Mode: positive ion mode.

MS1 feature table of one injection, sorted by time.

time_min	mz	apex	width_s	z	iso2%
14.93	558.487	1.8e1	5	-	-
14.93	545.477	7.7e0	5	-	-
14.93	445.310	7.1e0	4	-	-
14.93	612.642	6.3e0	3	-	-
14.94	484.476	1.4e1	5	-	-
14.94	547.502	1.1e1	6	-	-
14.95	534.503	3.3e1	14	-	-
14.95	604.586	3.2e1	7	-	-
14.95	244.890	2.4e1	3	-	-
14.95	548.522	2.3e1	3	-	-
14.95	648.638	2.1e1	4	-	-
14.95	506.257	1.7e1	3	-	-
14.95	527.539	1.1e1	5	-	-
14.95	579.592	1.0e1	5	-	-
14.95	113.518	9.1e0	3	-	-
14.96	110.016	3.3e1	9	-	-
14.96	596.607	2.2e1	5	-	-
14.96	518.464	1.8e1	6	-	-
14.96	302.980	1.4e1	8	-	-
14.97	494.473	3.3e1	7	-	-
14.98	286.907	2.8e1	6	-	-
14.98	594.603	2.3e1	3	-	-
14.98	532.480	2.1e1	6	-	-
14.98	401.289	1.1e1	4	-	-
14.98	144.980	3.7e1	5	-	-
14.98	508.484	3.1e1	15	-	-
14.98	608.612	2.8e1	12	1	-
14.98	650.662	2.1e1	3	-	-
14.98	652.650	1.4e1	4	-	-
14.98	516.469	1.2e1	3	-	-
14.98	601.526	9.6e0	3	-	-
14.98	207.012	7.8e0	5	-	-
14.99	616.581	1.7e1	4	-	-
14.99	605.603	1.4e1	4	-	-
14.99	555.577	1.3e1	2	-	-
14.99	137.962	1.2e1	6	-	-
14.99	665.677	1.0e1	4	-	-
15.00	245.882	5.1e1	3	-	-
15.00	566.562	3.6e1	5	-	-
15.00	480.457	2.0e1	5	-	-
